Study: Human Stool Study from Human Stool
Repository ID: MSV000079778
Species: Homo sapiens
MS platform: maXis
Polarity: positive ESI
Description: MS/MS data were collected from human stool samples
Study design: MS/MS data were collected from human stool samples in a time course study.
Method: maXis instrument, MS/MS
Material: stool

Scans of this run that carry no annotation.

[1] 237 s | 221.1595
63.025   64 / 66.985   72 /
105.073   223 / 107.076   67 /
115.054   90 / 115.076   109 /
116.065   96 / 117.074   117 /
119.089   999 / 120.059   66 /
120.090   104 / 121.106   104 /
128.063   175 / 129.073   411 /
129.096   134 / 130.063   80 /
131.089   308 / 133.108   218 /
135.056   65 / 141.027   63 /
144.099   407 / 145.101   76 /
149.026   75 / 149.071   76 /
150.055   65 / 152.021   71 /
159.087   66 / 159.121   986 /
165.032   94 / 172.093   70 /
176.149   95 / 185.138   87 /
201.019   65 / 203.148   68 /
206.035   64 / 219.031   66

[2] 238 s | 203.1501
62.003   70 / 64.886   58 /
91.054   62 / 94.960   67 /
103.055   97 / 104.066   63 /
105.074   153 / 115.060   181 /
117.076   164 / 118.086   64 /
119.089   999 / 120.092   174 /
128.064   141 / 129.040   65 /
129.073   556 / 131.055   61 /
131.088   140 / 137.104   65 /
142.830   60 / 143.089   87 /
144.097   553 / 145.105   110 /
149.032   68 / 155.079   60 /
155.116   64 / 156.092   64 /
158.082   86 / 159.122   719 /
160.124   189 / 163.083   67 /
165.087   62 / 175.081   89 /
176.973   71 / 181.053   61 /
193.053   67 / 197.055   73

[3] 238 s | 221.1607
107.074   154 / 108.086   123 /
110.066   145 / 113.966   123 /
117.077   172 / 119.090   756 /
122.065   127 / 123.053   122 /
129.076   152 / 130.009   134 /
131.088   232 / 133.104   154 /
144.035   141 / 144.098   413 /
145.065   163 / 145.098   172 /
146.069   123 / 146.099   147 /
147.046   180 / 147.100   223 /
147.126   130 / 149.009   132 /
159.097   132 / 159.121   999 /
160.117   189 / 162.134   129 /
165.031   273 / 170.080   125 /
176.119   252 / 176.147   297 /
179.112   177 / 190.063   125 /
204.112   125 / 209.023   125 /
210.056   180 / 215.137   127

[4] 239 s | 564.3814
120.085   154 / 129.108   143 /
133.091   999 / 136.079   188 /
141.109   113 / 159.087   89 /
166.092   93 / 167.074   89 /
174.138   75 / 177.119   575 /
178.123   154 / 180.109   165 /
181.066   94 / 182.093   80 /
197.133   83 / 206.097   76 /
207.118   75 / 217.089   104 /
217.127   268 / 219.155   278 /
221.144   86 / 226.164   126 /
229.163   87 / 240.140   77 /
245.089   169 / 279.143   95 /
288.118   83 / 313.183   75 /
520.298   148 / 546.217   78 /
546.294   98 / 547.196   76 /
547.355   229 / 548.363   96 /
561.259   96 / 562.201   95

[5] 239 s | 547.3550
116.074   244 / 120.087   300 /
129.108   210 / 130.092   257 /
130.107   241 / 133.091   999 /
136.079   526 / 143.124   226 /
148.097   249 / 166.095   202 /
177.117   383 / 180.108   399 /
185.170   229 / 200.081   202 /
201.093   210 / 201.128   370 /
213.093   244 / 215.147   460 /
224.109   197 / 227.078   326 /
229.163   289 / 251.115   255 /
258.122   193 / 266.154   228 /
271.143   230 / 272.131   241 /
275.109   210 / 286.194   204 /
288.146   233 / 301.082   212 /
310.121   220 / 333.131   202 /
403.164   202 / 403.194   197 /
404.170   209 / 434.230   203

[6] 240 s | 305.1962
105.073   110 / 111.047   88 /
115.082   143 / 119.090   503 /
120.086   297 / 121.092   116 /
126.093   117 / 131.062   112 /
134.097   90 / 136.081   844 /
136.116   88 / 138.095   125 /
139.046   91 / 145.103   110 /
152.076   86 / 156.086   94 /
159.122   999 / 160.123   100 /
161.137   198 / 162.097   112 /
163.118   140 / 164.076   686 /
167.089   112 / 175.154   135 /
180.108   988 / 181.111   157 /
197.137   93 / 199.096   105 /
203.151   227 / 204.154   137 /
226.094   109 / 229.099   90 /
231.146   117 / 243.115   97 /
243.139   100 / 254.082   95

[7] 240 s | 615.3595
157.103   267 / 158.105   31 /
167.088   488 / 168.091   59 /
173.135   119 / 183.120   50 /
185.100   633 / 186.101   74 /
201.131   594 / 202.132   73 /
203.146   249 / 204.152   34 /
229.127   128 / 230.131   32 /
252.182   46 / 270.193   79 /
280.176   407 / 281.176   54 /
290.183   157 / 292.108   58 /
298.188   275 / 299.191   55 /
300.167   41 / 326.183   118 /
369.228   93 / 387.239   999 /
388.243   285 / 389.243   37 /
395.209   137 / 396.211   32 /
413.221   116 / 414.222   35 /
480.300   37 / 508.296   89 /
509.302   46 / 526.306   35

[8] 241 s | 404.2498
120.086   999 / 121.092   229 /
124.079   121 / 128.076   122 /
129.108   126 / 130.094   291 /
132.089   130 / 133.065   114 /
136.079   118 / 142.093   109 /
144.086   215 / 146.065   116 /
147.117   289 / 149.065   127 /
159.091   105 / 162.098   163 /
166.102   144 / 173.135   124 /
177.061   119 / 180.105   256 /
181.113   114 / 187.114   617 /
188.078   108 / 193.120   121 /
207.121   833 / 215.113   518 /
231.125   107 / 235.119   190 /
238.093   106 / 260.206   211 /
314.182   149 / 325.122   117 /
326.120   106 / 350.148   113 /
385.146   131 / 402.213   175

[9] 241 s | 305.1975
108.085   81 / 115.078   97 /
119.091   238 / 120.085   161 /
133.107   65 / 134.103   77 /
135.069   71 / 136.081   958 /
137.085   119 / 138.097   423 /
148.080   62 / 149.080   63 /
150.099   74 / 152.076   93 /
156.106   147 / 157.104   167 /
159.123   342 / 160.126   114 /
161.138   128 / 162.092   76 /
162.108   65 / 164.077   999 /
165.079   77 / 166.093   74 /
167.089   120 / 168.108   64 /
173.072   62 / 173.140   104 /
174.074   149 / 180.110   593 /
182.086   65 / 182.119   69 /
189.135   62 / 201.130   289 /
203.151   104 / 204.148   97

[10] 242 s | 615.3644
157.104   381 / 167.089   672 /
168.092   82 / 173.135   167 /
180.108   56 / 183.120   120 /
185.100   907 / 186.103   106 /
201.131   764 / 202.131   105 /
203.146   275 / 204.147   54 /
229.128   206 / 252.181   81 /
270.195   83 / 280.178   443 /
281.182   85 / 290.183   151 /
292.109   76 / 298.189   285 /
299.190   81 / 300.171   62 /
326.183   121 / 368.201   43 /
369.229   123 / 370.236   56 /
387.242   999 / 388.246   212 /
389.252   58 / 395.210   133 /
396.215   52 / 413.223   115 /
414.223   48 / 498.313   49 /
508.300   105 / 613.345   42

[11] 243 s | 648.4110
99.048   284 / 111.050   242 /
125.065   119 / 129.061   93 /
131.076   74 / 133.092   999 /
134.094   98 / 137.065   105 /
151.103   107 / 155.077   639 /
156.080   58 / 173.088   269 /
175.105   178 / 177.120   552 /
180.109   94 / 195.132   118 /
199.106   147 / 217.119   131 /
219.129   54 / 221.149   86 /
239.159   128 / 243.134   138 /
261.145   114 / 283.187   80 /
287.162   153 / 305.173   254 /
331.190   76 / 349.202   106 /
375.218   81 / 393.230   89 /
437.258   64 / 499.303   65 /
587.352   69 / 631.384   603 /
632.387   171 / 648.408   120

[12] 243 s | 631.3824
99.049   241 / 111.049   244 /
113.064   53 / 120.085   40 /
125.066   137 / 129.062   47 /
131.075   162 / 133.092   999 /
134.097   108 / 137.066   117 /
139.081   41 / 151.103   74 /
155.077   649 / 156.083   105 /
173.088   198 / 175.105   103 /
177.119   379 / 178.123   78 /
180.107   42 / 195.132   110 /
199.107   129 / 217.115   57 /
219.132   50 / 221.148   121 /
243.133   123 / 261.145   85 /
283.186   42 / 287.162   140 /
305.173   201 / 306.175   56 /
331.193   64 / 332.189   44 /
345.206   50 / 587.356   47 /
629.298   48 / 631.381   113

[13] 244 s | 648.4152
99.049   271 / 111.049   183 /
113.067   49 / 125.066   121 /
129.060   76 / 131.077   110 /
133.093   999 / 134.096   105 /
137.067   113 / 155.078   475 /
173.090   185 / 175.104   133 /
177.121   488 / 178.124   60 /
195.133   106 / 199.107   146 /
217.116   68 / 219.135   57 /
221.149   75 / 239.161   132 /
243.136   124 / 261.147   82 /
283.186   60 / 287.163   142 /
305.175   101 / 327.215   44 /
331.191   99 / 349.203   95 /
375.222   54 / 393.234   70 /
394.235   46 / 587.365   45 /
631.387   457 / 632.388   127 /
633.393   50 / 648.414   100

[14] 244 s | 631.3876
99.050   206 / 109.070   58 /
111.051   244 / 125.066   207 /
129.060   102 / 131.077   112 /
133.093   999 / 134.096   94 /
137.067   101 / 155.078   466 /
156.081   154 / 159.121   61 /
173.089   245 / 175.104   75 /
177.121   465 / 189.101   54 /
195.133   115 / 199.107   115 /
201.127   50 / 217.118   103 /
221.151   88 / 239.161   95 /
243.134   85 / 244.140   56 /
261.146   71 / 283.193   88 /
287.163   127 / 305.173   88 /
309.207   46 / 315.175   48 /
331.194   127 / 349.203   47 /
375.222   56 / 474.223   47 /
629.266   59 / 629.347   585

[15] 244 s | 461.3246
109.091   74 / 110.078   95 /
111.050   94 / 116.076   93 /
120.088   107 / 121.089   78 /
129.109   109 / 137.069   77 /
152.077   68 / 156.081   68 /
159.099   62 / 163.048   64 /
166.091   90 / 173.142   85 /
179.127   95 / 180.114   81 /
181.106   83 / 182.128   59 /
183.122   62 / 201.133   76 /
211.113   61 / 213.103   63 /
246.127   71 / 279.156   60 /
312.111   64 / 332.238   256 /
333.237   59 / 397.306   191 /
398.304   66 / 415.313   401 /
416.187   70 / 416.320   253 /
417.323   61 / 444.238   69 /
458.201   78 / 461.324   999

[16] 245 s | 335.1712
100.996   331 / 108.086   277 /
124.083   227 / 127.047   360 /
138.096   244 / 139.058   402 /
145.024   426 / 145.074   280 /
148.064   264 / 150.094   247 /
156.086   222 / 161.071   488 /
163.035   280 / 168.106   329 /
169.099   269 / 180.111   258 /
183.091   517 / 186.111   229 /
189.051   535 / 206.084   284 /
207.069   269 / 212.084   233 /
220.144   231 / 226.111   247 /
233.082   753 / 238.107   251 /
247.110   262 / 251.093   388 /
253.104   253 / 269.125   308 /
277.108   311 / 291.143   300 /
313.157   420 / 317.167   251 /
318.227   237 / 335.170   999

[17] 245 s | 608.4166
117.097   24 / 131.076   66 /
133.092   999 / 134.096   92 /
136.083   22 / 175.104   71 /
177.121   581 / 178.124   61 /
180.110   29 / 221.148   159 /
265.177   53 / 266.176   22 /
283.191   21 / 309.206   38 /
327.217   23 / 353.233   26 /
503.331   26 / 547.360   38 /
591.388   210 / 592.392   107 /
608.416   68

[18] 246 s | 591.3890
89.063   49 / 113.064   31 /
116.076   28 / 117.099   38 /
120.086   37 / 127.047   27 /
128.076   36 / 129.108   30 /
131.077   98 / 133.092   999 /
134.096   101 / 135.097   22 /
136.084   27 / 159.108   28 /
173.063   22 / 175.105   85 /
177.120   477 / 178.124   77 /
180.111   71 / 185.142   25 /
187.078   22 / 192.107   24 /
195.089   23 / 221.148   116 /
223.166   24 / 228.163   22 /
235.117   26 / 279.140   26 /
299.146   31 / 303.187   27 /
315.165   22 / 331.180   23 /
340.188   23 / 575.215   23 /
588.240   23 / 591.386   28

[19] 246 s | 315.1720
100.999   183 / 120.085   258 /
129.067   201 / 130.091   225 /
133.096   294 / 137.071   185 /
139.059   240 / 145.023   626 /
152.067   270 / 154.059   204 /
161.073   336 / 163.036   605 /
174.079   531 / 177.059   205 /
180.110   293 / 181.045   246 /
183.084   620 / 189.052   943 /
196.090   422 / 203.097   198 /
205.100   348 / 207.066   869 /
210.141   179 / 222.091   176 /
225.068   196 / 229.059   241 /
233.081   892 / 240.122   207 /
249.128   310 / 251.091   658 /
259.093   196 / 271.143   454 /
277.109   648 / 293.156   666 /
303.135   205 / 315.171   999

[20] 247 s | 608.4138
89.065   56 / 120.085   100 /
131.075   47 / 133.091   999 /
134.095   107 / 136.082   56 /
141.114   61 / 163.043   68 /
168.108   58 / 173.088   62 /
175.101   77 / 177.121   530 /
180.112   115 / 187.080   66 /
195.130   61 / 201.133   99 /
221.148   133 / 228.140   67 /
237.136   56 / 245.134   51 /
247.150   49 / 255.152   64 /
265.174   53 / 279.148   50 /
289.111   65 / 292.107   109 /
315.175   56 / 354.170   47 /
371.237   49 / 412.188   50 /
421.213   55 / 505.334   49 /
591.387   143 / 606.251   55 /
606.321   64 / 608.416   52

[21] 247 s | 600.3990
143.124   840 / 157.103   58 /
171.120   999 / 172.126   126 /
180.111   90 / 183.122   66 /
197.137   142 / 203.147   116 /
211.191   69 / 215.149   61 /
225.168   64 / 228.142   289 /
239.186   95 / 242.160   890 /
243.161   121 / 260.172   144 /
270.193   130 / 299.185   148 /
299.220   58 / 300.192   56 /
310.224   93 / 313.238   210 /
327.216   60 / 341.233   211 /
353.233   65 / 359.240   62 /
370.262   106 / 384.276   101 /
395.280   77 / 398.257   137 /
412.274   167 / 413.278   56 /
483.350   155 / 484.353   59 /
511.344   122 / 512.353   68

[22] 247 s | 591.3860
110.077   304 / 120.086   274 /
128.075   220 / 133.091   999 /
136.082   277 / 148.123   222 /
159.097   420 / 164.083   152 /
166.096   213 / 168.108   151 /
169.109   151 / 173.134   176 /
177.054   145 / 177.121   347 /
177.145   144 / 180.109   712 /
180.163   157 / 181.109   244 /
194.124   174 / 201.133   266 /
205.099   147 / 217.091   217 /
217.155   180 / 224.104   169 /
235.117   196 / 257.068   177 /
291.195   149 / 301.158   181 /
340.219   145 / 361.125   162 /
375.244   153 / 405.120   189 /
411.198   194 / 412.218   159 /
575.249   169 / 589.300   179

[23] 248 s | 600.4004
110.077   132 / 133.090   108 /
136.081   94 / 143.125   443 /
169.105   101 / 171.121   999 /
172.125   132 / 180.111   245 /
197.138   196 / 199.185   91 /
200.147   93 / 208.102   116 /
211.191   141 / 215.153   101 /
224.107   94 / 228.145   228 /
229.163   148 / 240.191   98 /
242.161   702 / 243.158   196 /
245.127   106 / 246.121   218 /
258.119   150 / 270.193   95 /
276.133   156 / 282.192   99 /
284.209   95 / 285.165   90 /
294.147   105 / 299.186   216 /
313.234   118 / 341.235   103 /
399.252   111 / 465.208   97 /
483.348   104 / 511.343   103

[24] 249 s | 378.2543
103.060   40 / 104.060   42 /
120.086   999 / 121.091   130 /
124.120   42 / 137.067   53 /
138.097   39 / 141.074   36 /
146.063   42 / 156.086   40 /
159.094   53 / 160.088   36 /
164.075   61 / 165.063   117 /
167.023   40 / 172.122   122 /
173.076   44 / 176.114   52 /
180.110   103 / 185.172   38 /
187.098   37 / 188.082   84 /
207.116   37 / 216.106   37 /
217.144   102 / 219.159   204 /
229.160   66 / 232.112   49 /
237.175   51 / 243.115   43 /
263.153   39 / 279.182   129 /
289.193   36 / 299.125   35 /
332.126   37 / 334.212   43

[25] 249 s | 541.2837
114.110   153 / 120.084   351 /
136.081   251 / 139.047   183 /
156.080   170 / 157.137   201 /
159.103   166 / 160.086   159 /
164.076   240 / 173.136   191 /
180.110   610 / 181.093   167 /
187.069   229 / 188.087   156 /
203.113   154 / 215.154   209 /
227.190   172 / 233.169   154 /
264.084   177 / 268.130   187 /
273.085   156 / 282.148   274 /
289.130   177 / 299.180   221 /
335.175   187 / 343.130   161 /
400.281   159 / 415.313   397 /
416.319   169 / 429.227   156 /
443.310   183 / 461.320   999 /
462.322   267 / 523.202   204 /
538.276   186 / 539.259   224

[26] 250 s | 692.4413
99.049   135 / 111.050   175 /
113.065   49 / 125.066   94 /
129.061   63 / 131.076   102 /
133.093   999 / 134.095   78 /
137.066   81 / 151.104   53 /
155.078   558 / 156.081   58 /
173.089   191 / 175.104   129 /
177.120   568 / 178.122   48 /
195.132   87 / 199.107   138 /
217.116   114 / 219.132   56 /
221.149   78 / 239.160   65 /
243.134   145 / 261.147   138 /
283.188   72 / 287.164   141 /
305.174   156 / 331.190   90 /
349.202   116 / 393.232   80 /
437.260   53 / 631.386   64 /
675.414   605 / 676.417   221 /
677.419   47 / 692.440   164

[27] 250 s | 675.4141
95.053   46 / 99.049   170 /
111.050   219 / 113.065   39 /
117.097   64 / 125.067   115 /
129.060   92 / 131.077   87 /
133.092   999 / 134.093   60 /
137.066   125 / 151.105   48 /
155.078   494 / 156.081   46 /
167.090   44 / 173.090   160 /
175.104   145 / 177.120   472 /
178.123   42 / 180.108   40 /
195.130   66 / 199.107   147 /
217.119   43 / 221.148   42 /
239.157   70 / 243.135   124 /
261.147   63 / 283.189   43 /
287.162   108 / 301.180   33 /
305.177   120 / 331.187   70 /
349.203   46 / 375.217   56 /
393.230   38 / 675.413   102

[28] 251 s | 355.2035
120.084   35 / 126.097   73 /
136.082   98 / 138.062   69 /
139.055   43 / 140.086   40 /
145.023   72 / 152.078   63 /
161.073   73 / 163.035   37 /
164.078   57 / 166.058   61 /
174.079   45 / 180.073   196 /
181.075   35 / 182.076   38 /
183.087   39 / 184.067   37 /
189.053   72 / 192.122   70 /
196.106   999 / 197.111   113 /
198.085   161 / 207.063   59 /
212.101   57 / 233.079   106 /
251.094   73 / 255.151   31 /
260.120   41 / 277.111   62 /
313.154   31 / 313.662   32 /
321.136   47 / 335.169   88 /
335.672   32 / 347.183   43

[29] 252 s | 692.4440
99.049   223 / 111.051   199 /
125.066   112 / 129.062   75 /
131.078   86 / 133.093   999 /
134.096   87 / 137.067   53 /
155.078   427 / 156.082   66 /
173.091   192 / 175.106   136 /
177.121   552 / 180.110   60 /
182.092   55 / 195.133   77 /
199.107   141 / 217.117   55 /
221.150   75 / 239.161   52 /
243.136   102 / 261.147   121 /
283.190   59 / 287.162   151 /
305.176   90 / 327.221   64 /
331.192   79 / 347.186   52 /
349.203   71 / 375.225   57 /
393.233   72 / 587.356   57 /
675.418   301 / 676.420   149 /
677.427   57 / 692.442   116

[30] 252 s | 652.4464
89.065   25 / 131.077   79 /
133.093   999 / 134.096   82 /
164.080   63 / 175.105   90 /
177.121   542 / 178.125   55 /
180.109   31 / 182.090   83 /
219.134   24 / 221.151   129 /
222.154   25 / 265.178   57 /
283.189   23 / 309.207   70 /
353.236   47 / 441.291   27 /
547.359   23 / 591.389   20 /
635.420   187 / 636.421   64 /
652.445   113
